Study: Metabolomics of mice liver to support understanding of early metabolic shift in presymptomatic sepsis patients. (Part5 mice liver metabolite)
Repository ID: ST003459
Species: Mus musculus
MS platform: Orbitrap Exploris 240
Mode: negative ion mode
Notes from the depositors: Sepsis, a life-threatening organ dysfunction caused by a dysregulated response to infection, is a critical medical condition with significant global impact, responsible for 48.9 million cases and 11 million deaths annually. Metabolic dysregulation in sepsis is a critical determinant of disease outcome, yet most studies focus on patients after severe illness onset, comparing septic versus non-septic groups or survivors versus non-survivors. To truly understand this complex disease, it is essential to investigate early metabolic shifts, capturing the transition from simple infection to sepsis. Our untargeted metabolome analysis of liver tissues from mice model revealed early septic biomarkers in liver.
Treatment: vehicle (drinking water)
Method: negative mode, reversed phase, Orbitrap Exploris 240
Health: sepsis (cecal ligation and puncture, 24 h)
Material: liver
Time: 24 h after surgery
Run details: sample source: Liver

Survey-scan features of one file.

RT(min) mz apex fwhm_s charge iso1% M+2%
0.12 224.895 6.0e4 12 - - -
0.13 203.886 1.0e5 13 - - -
0.13 136.910 6.3e4 8 - - -
0.14 199.805 5.5e4 9 - - -
0.14 257.819 5.2e4 12 - - -
0.14 234.924 4.7e4 15 - - -
0.16 201.889 1.7e5 13 - - -
0.16 209.834 1.5e5 11 - - -
0.16 221.842 1.4e5 11 - - -
0.16 148.879 8.3e4 11 - - -
0.16 195.811 8.1e4 9 - - -
0.16 238.875 6.7e4 10 - - -
0.16 255.822 5.8e4 9 - - -
0.16 228.846 5.4e4 9 - - -
0.16 159.897 5.1e4 12 - - -
0.16 169.834 3.8e4 9 - - -
0.16 344.829 3.6e4 11 - - -
0.17 219.845 2.1e5 11 - - -
0.17 161.850 2.0e5 11 - - -
0.17 163.847 1.9e5 10 - - -
0.17 197.808 9.1e4 9 - - -
0.17 165.844 8.2e4 10 - - -
0.17 123.878 8.1e4 11 - - -
0.17 265.851 4.7e4 10 - - -
0.17 203.844 3.8e4 12 - - -
0.18 328.894 3.9e4 9 - - -
0.19 167.928 2.5e5 14 - - -
0.19 213.873 8.2e4 11 - - -
0.19 169.925 8.2e4 14 - - -
0.20 116.929 2.2e5 20 - - -
0.20 187.874 1.4e5 10 - - -
0.20 219.863 1.3e5 11 - - -
0.20 189.871 1.1e5 9 - - -
0.20 129.867 1.1e5 11 - - -
0.20 143.884 7.4e4 10 - - -
0.20 342.832 4.5e4 11 - - -
0.20 145.881 4.3e4 10 - - -
0.20 171.879 4.3e4 9 - - -
0.20 210.880 4.2e4 7 - - -
0.22 123.902 1.4e5 12 - - -
0.22 133.907 1.1e5 12 - - -
0.22 91.912 9.5e4 11 - - -
0.22 231.871 7.9e4 59 - - -
0.22 226.900 5.4e4 12 - - -
0.22 219.952 5.2e4 9 - - -
0.22 155.909 4.8e4 7 - - -
0.23 233.931 1.5e5 55 - - -
0.24 184.957 5.9e4 19 - - -
0.24 146.931 5.2e4 25 - - -
0.25 297.827 5.1e4 11 - - -
0.25 209.927 4.2e4 19 - - -
0.26 511.793 2.3e5 11 1 26 -
0.26 656.715 2.3e5 9 1 28 13
0.26 463.794 9.5e4 46 - - -
0.26 150.983 7.4e4 31 - - -
0.26 117.936 4.9e4 51 - - -
0.26 466.817 4.9e4 14 - - -
0.26 509.797 4.7e4 12 - - -
0.26 420.790 4.5e4 11 - - -
0.26 229.937 4.0e4 12 - - -
0.26 476.818 3.7e4 10 - - -
0.28 465.787 1.8e5 16 1 44 -
0.28 152.979 1.5e5 25 - - -
0.28 138.860 7.3e4 25 - - -
0.28 654.720 6.4e4 8 - - -
0.29 307.856 2.4e5 46 - - -
0.29 348.859 2.3e5 49 - - -
0.29 494.790 1.8e5 9 1 26 41
0.29 102.934 1.4e5 23 - - -
0.29 196.941 1.2e5 41 - - -
0.29 188.933 1.1e5 11 - - -
0.29 145.941 1.0e5 11 - - -
0.29 362.875 9.7e4 12 1 31 -
0.29 453.786 9.7e4 27 - - -
0.29 274.859 9.3e4 46 1 18 -
0.29 232.931 8.3e4 11 - - -
0.29 498.785 8.1e4 13 1 17 53
0.29 330.887 8.0e4 11 - - -
0.29 408.789 7.8e4 8 - - -
0.29 262.858 7.4e4 8 - - -
0.29 207.919 7.2e4 10 - - -
0.29 100.953 6.9e4 9 - - -
0.29 100.904 6.9e4 13 - - -
0.29 159.887 6.9e4 17 - - -
0.29 280.869 6.8e4 8 - - -
0.29 188.942 6.7e4 13 - - -
0.29 334.880 5.2e4 14 - - -
0.29 339.838 5.0e4 16 - - -
0.29 104.929 4.4e4 37 - - -
0.29 285.909 4.3e4 52 - - -
0.29 609.722 3.8e4 7 - - -
0.29 142.897 3.8e4 12 - - -
0.29 459.799 3.7e4 9 - - -
0.30 326.830 2.4e5 10 1 14 43
0.30 239.903 2.1e5 56 - - -
0.30 144.943 1.8e5 11 - - -
0.30 349.868 1.4e5 8 1 16 -
0.30 482.790 1.1e5 10 1 26 67
0.30 197.940 1.1e5 38 - - -
0.30 298.835 1.0e5 7 - - -
0.30 334.863 9.6e4 10 - - -
0.30 611.717 9.4e4 8 1 28 26
0.30 138.907 8.8e4 12 - - -
0.30 200.933 7.9e4 40 - - -
0.30 148.919 6.8e4 45 - - -
0.30 92.920 6.5e4 10 - - -
0.30 147.939 6.4e4 11 - - -
0.30 316.870 6.3e4 6 1 31 -
0.30 349.837 5.6e4 6 - - -
0.30 321.872 5.5e4 7 - - -
0.30 203.906 5.4e4 11 - - -
0.30 292.869 5.3e4 6 - - -
0.30 340.854 5.2e4 11 - - -
0.30 172.938 4.9e4 25 - - -
0.30 123.911 4.8e4 8 - - -
0.30 343.870 4.6e4 15 - - -
0.30 87.925 4.0e4 12 - - -
0.30 168.946 4.0e4 27 - - -
0.30 449.792 3.9e4 5 - - -
0.30 447.814 3.8e4 11 - - -
0.30 306.869 3.8e4 10 - - -
0.31 136.910 2.4e5 14 - - -
0.31 308.864 2.1e5 9 - - -
0.31 154.947 1.6e5 52 - - -
0.31 100.905 1.4e5 9 - - -
0.31 554.719 1.1e5 7 1 23 51
0.31 121.913 7.8e4 10 - - -
0.31 342.871 6.3e4 12 - - -
0.31 153.900 5.9e4 14 - - -
0.31 252.830 5.4e4 10 - - -
0.32 416.796 1.4e5 14 1 16 28
0.32 461.794 1.2e5 47 - - -
0.32 182.897 1.1e5 16 - - -
0.32 257.914 9.3e4 51 - - -
0.32 335.862 7.2e4 10 - - -
0.32 163.929 6.1e4 9 - - -
0.32 189.932 5.7e4 17 - - -
0.32 263.866 5.6e4 16 - - -
0.32 270.866 5.6e4 22 - - -
0.32 161.885 4.8e4 12 - - -
0.32 236.759 4.4e4 15 - - -
0.32 198.803 4.1e4 11 - - -
0.32 324.835 3.8e4 10 - - -
0.33 210.885 7.7e4 27 - - -
0.33 316.801 4.3e4 14 - - -
0.35 334.838 1.3e5 36 - - -
0.35 230.766 8.6e4 18 - - -
0.35 562.728 4.9e4 14 1 36 -
0.36 232.764 1.4e5 19 - - -
0.37 159.869 1.1e5 36 - - -
0.37 234.761 1.1e5 21 - - -
0.37 178.880 7.7e4 27 - - -
0.37 255.770 3.7e4 22 - - -
0.38 212.882 6.7e4 38 - - -
0.39 142.947 5.0e4 35 - - -
0.42 199.936 7.8e4 38 - - -
0.42 260.837 4.3e4 20 - - -
0.42 215.926 4.1e4 30 - - -
0.44 336.835 5.8e4 31 - - -
0.53 462.797 3.8e4 34 - - -
0.54 146.935 3.8e4 9 - - -
0.54 188.908 3.8e4 35 - - -
0.56 315.864 9.2e4 40 - - -
0.68 155.910 5.0e4 41 - - -
0.68 164.895 3.9e4 48 - - -
0.69 125.899 4.4e4 36 - - -
0.75 162.893 9.3e4 51 - - -
0.80 160.893 6.3e4 37 - - -
0.80 265.890 5.9e4 21 - - -
0.81 223.902 1.0e5 40 - - -
0.81 136.902 4.2e4 39 - - -
0.81 141.913 3.9e4 40 - - -
0.82 123.902 1.3e5 14 - - -
0.85 257.819 4.7e4 35 - - -
0.85 242.887 4.6e4 35 - - -
0.86 116.929 2.1e5 34 - - -
0.86 199.899 1.8e5 56 - - -
0.86 187.874 1.5e5 37 - - -
0.86 153.913 1.5e5 41 - - -
0.86 219.863 1.5e5 36 - - -
0.86 189.870 1.1e5 36 - - -
0.86 129.867 1.1e5 36 - - -
0.86 133.907 9.9e4 13 - - -
0.86 238.875 9.5e4 30 - - -
0.86 213.873 8.7e4 31 - - -
0.86 248.904 8.6e4 25 - - -
0.86 129.936 7.9e4 34 - - -
0.86 123.878 7.3e4 37 - - -
0.86 352.853 6.5e4 50 - - -
0.86 252.916 6.4e4 40 - - -
0.86 293.885 6.2e4 24 - - -
0.86 145.881 5.0e4 34 - - -
0.86 171.879 4.5e4 14 - - -
0.87 156.895 4.8e4 54 - - -
0.87 309.856 4.1e4 38 - - -
0.87 151.897 3.8e4 35 - - -
0.90 123.902 1.3e5 11 - - -
0.90 148.879 7.0e4 35 - - -
0.90 275.919 6.7e4 28 - - -
0.90 220.909 5.8e4 40 - - -
0.91 203.906 4.2e4 13 - - -
0.92 162.839 2.8e5 7 - - -
0.92 160.842 2.5e5 7 - - -
0.92 229.874 2.3e5 62 - - -
0.92 126.881 1.8e5 7 - - -
0.92 170.871 1.8e5 7 - - -
0.92 172.868 1.2e5 8 - - -
0.92 128.878 1.2e5 7 - - -
0.92 187.861 8.8e4 6 - - -
0.92 197.890 7.7e4 6 - - -
0.92 183.848 7.6e4 6 - - -
0.92 153.900 6.1e4 6 - - -
0.92 248.887 4.9e4 9 - - -
0.92 149.887 4.9e4 6 - - -
0.92 163.929 4.5e4 6 - - -
0.92 193.877 4.4e4 8 - - -
0.93 255.822 5.6e4 33 - - -
0.94 163.847 1.5e5 34 - - -
0.94 161.850 1.3e5 33 - - -
0.94 209.834 1.3e5 30 - - -
0.94 221.842 1.2e5 39 - - -
0.94 143.884 7.4e4 34 - - -
0.94 226.900 5.9e4 41 - - -
0.94 228.846 5.3e4 27 - - -
0.94 195.811 5.2e4 14 - - -
0.94 165.844 4.7e4 32 - - -
0.94 265.851 4.3e4 39 - - -
0.94 283.856 3.9e4 14 - - -
0.95 189.858 6.3e4 6 - - -
0.95 159.894 5.3e4 45 - - -
0.95 185.845 5.1e4 7 - - -
0.95 246.965 4.1e4 20 - - -
0.97 164.836 7.5e4 7 - - -
0.97 238.858 4.5e4 6 - - -
0.98 219.845 1.7e5 40 - - -
0.99 134.988 1.4e5 19 - - -
0.99 240.872 3.7e4 28 - - -
1.00 169.907 6.9e4 36 - - -
1.00 210.879 4.3e4 19 - - -
1.00 85.947 4.3e4 5 - - -
1.00 157.863 3.9e4 4 - - -
1.01 402.917 2.5e5 2 1 30 -
1.01 163.941 2.5e5 53 - - -
1.01 312.903 2.1e5 3 - - -
1.01 131.984 1.8e5 3 - - -
1.01 294.880 1.7e5 4 1 20 47
1.01 386.939 1.6e5 2 - - -
1.01 418.891 1.4e5 3 1 28 -
1.01 143.935 1.3e5 56 - - -
1.01 274.879 1.1e5 2 - - -
1.01 275.906 1.1e5 4 - - -
1.01 434.867 1.1e5 3 - - -
1.01 289.949 1.1e5 3 - - -
1.01 276.876 1.1e5 3 1 23 60
1.01 325.881 9.4e4 3 - - -
1.01 178.949 9.0e4 3 - - -
1.01 327.877 8.0e4 3 - - -
1.01 340.946 7.6e4 2 - - -
1.01 388.937 7.6e4 2 - - -
1.01 387.941 6.9e4 2 - - -
1.01 532.874 6.9e4 2 - - -
1.01 303.913 6.7e4 18 - - -
1.01 260.919 6.6e4 3 - - -
1.01 312.917 6.1e4 4 - - -
1.01 102.989 6.1e4 2 - - -
1.01 317.886 5.8e4 4 - - -
1.01 244.964 4.8e4 2 - - -
1.01 161.926 4.0e4 54 - - -
1.02 136.872 2.7e5 4 1 7 -
1.02 134.875 2.2e5 4 - - -
1.02 179.936 1.6e5 54 - - -
1.02 180.862 1.4e5 4 - - -
1.02 314.900 1.3e5 3 - - -
1.02 320.886 1.2e5 4 - - -
1.02 178.865 1.2e5 3 - - -
1.02 144.904 1.1e5 4 - - -
1.02 154.933 1.0e5 3 - - -
1.02 110.943 9.4e4 3 - - -
1.02 188.894 7.9e4 3 - - -
1.02 190.891 7.2e4 3 - - -
1.02 182.860 7.1e4 3 - - -
1.02 100.914 6.1e4 3 - - -
1.02 102.911 5.4e4 3 - - -
1.02 140.868 5.2e4 3 - - -
1.02 205.936 5.2e4 33 - - -
1.02 336.784 5.0e4 3 - - -
1.02 112.940 4.7e4 3 - - -
1.02 156.930 4.4e4 3 - - -
1.02 276.915 4.2e4 3 - - -
1.02 336.821 4.0e4 3 - - -
1.02 307.907 3.6e4 3 - - -
1.04 168.836 2.8e5 4 - - -
1.04 173.926 5.3e4 6 - - -
1.04 103.920 5.1e4 54 - - -
1.04 159.878 3.7e4 3 - - -
1.05 160.842 1.0e5 2 - - -
1.05 162.839 1.0e5 2 - - -
1.06 226.966 9.0e4 3 - - -
1.07 131.083 2.1e5 2 - - -
1.08 121.913 2.8e5 2 - - -
1.08 232.944 1.4e5 3 - - -
1.08 98.974 9.9e4 3 - - -
1.08 232.130 9.2e4 3 - - -
1.08 196.894 9.0e4 5 - - -
1.08 342.877 7.4e4 3 - - -
1.08 410.864 7.3e4 3 - - -
1.08 146.946 5.5e4 3 - - -
1.10 176.936 2.0e5 3 - - -
1.10 216.928 1.8e5 3 - - -
1.10 348.854 1.5e5 2 - - -
1.10 159.869 1.5e5 3 - - -
1.10 194.947 1.3e5 3 - - -
1.10 202.120 5.7e4 2 - - -
1.11 258.038 7.2e4 3 - - -
1.12 74.025 2.7e5 3 - - -
1.12 171.006 1.9e5 3 - - -
1.12 289.033 1.8e5 3 - - -
1.12 260.125 1.3e5 2 - - -
1.13 88.040 1.7e5 5 - - -
1.13 221.984 1.7e5 3 - - -
1.13 225.062 1.6e5 3 - - -
1.13 199.937 1.5e5 2 - - -
1.13 215.869 1.4e5 3 - - -
1.13 125.005 1.4e5 3 - - -
1.13 138.860 8.2e4 11 - - -
1.13 225.897 6.3e4 5 - - -
1.14 79.957 2.8e5 3 - - -
1.14 125.007 2.1e5 2 - - -
1.14 176.817 1.4e5 3 - - -
1.14 384.037 1.1e5 3 - - -
1.14 427.956 1.0e5 3 - - -
1.14 115.004 8.7e4 3 - - -
1.14 257.982 7.6e4 2 - - -
1.14 268.930 6.2e4 3 - - -
1.15 269.938 2.6e5 3 - - -
1.15 178.815 2.4e5 3 - - -
1.15 209.030 2.2e5 4 - - -
1.15 294.051 1.6e5 2 - - -
1.15 210.910 1.1e5 3 - - -
1.15 223.933 9.7e4 3 - - -
1.15 112.990 3.7e4 5 - - -
1.16 221.903 2.4e5 3 - - -
1.16 103.004 2.4e5 3 - - -
1.16 205.035 2.3e5 4 - - -
1.16 191.067 2.3e5 3 - - -
1.16 251.913 2.2e5 3 - - -
1.16 218.078 2.1e5 3 - - -
1.16 131.046 2.0e5 5 - - -
1.16 310.941 1.8e5 3 - - -
1.16 133.014 1.7e5 5 - - -
1.16 168.981 1.4e5 3 - - -
1.16 158.931 1.2e5 5 - - -
1.16 224.978 9.7e4 3 - - -
1.16 144.952 9.4e4 3 - - -
1.16 203.937 8.7e4 3 - - -
1.16 113.942 7.0e4 3 - - -
1.16 203.087 6.8e4 5 - - -
1.16 142.937 4.6e4 3 - - -
1.16 159.947 4.2e4 3 - - -
1.16 101.941 3.9e4 3 - - -
1.17 161.057 2.5e5 3 - - -
1.17 233.971 2.0e5 3 - - -
1.17 177.913 1.7e5 3 - - -
1.17 274.974 1.6e5 3 - - -
1.17 196.029 1.6e5 3 - - -
1.17 85.947 1.3e5 4 - - -
1.17 362.875 8.7e4 4 - - -
1.17 155.937 5.9e4 3 - - -
1.17 241.094 5.8e4 5 - - -
1.17 391.901 4.3e4 6 - - -
1.17 122.976 4.2e4 3 - - -
1.18 449.109 1.8e5 3 - - -
1.18 285.990 1.5e5 3 - - -
1.18 274.141 1.4e5 5 - - -
1.18 159.030 1.2e5 3 - - -
1.18 244.987 1.1e5 3 - - -
1.18 201.052 1.1e5 3 - - -
1.18 299.919 8.8e4 4 - - -
1.18 100.934 7.1e4 4 - - -
1.18 145.942 5.2e4 10 - - -
1.18 130.937 4.5e4 3 - - -
1.19 258.979 1.8e5 3 - - -
1.19 225.100 1.1e5 3 - - -
1.19 576.076 1.1e5 3 - - -
1.19 119.035 5.9e4 3 - - -
1.20 163.025 1.4e5 3 - - -
1.20 131.083 1.3e5 3 - - -
1.20 126.987 1.1e5 4 - - -
1.20 217.976 7.5e4 3 - - -
1.22 325.125 2.8e5 3 - - -
1.22 255.110 8.5e4 3 - - -
1.22 253.057 8.4e4 3 - - -
1.22 304.071 7.7e4 5 - - -
1.22 286.060 7.6e4 3 - - -
1.22 226.039 7.2e4 3 - - -
1.23 277.033 2.9e5 3 - - -
1.23 245.971 2.7e5 3 - - -
1.23 379.021 2.4e5 2 - - -
1.23 242.080 2.2e5 3 - - -
1.23 85.030 2.2e5 4 - - -
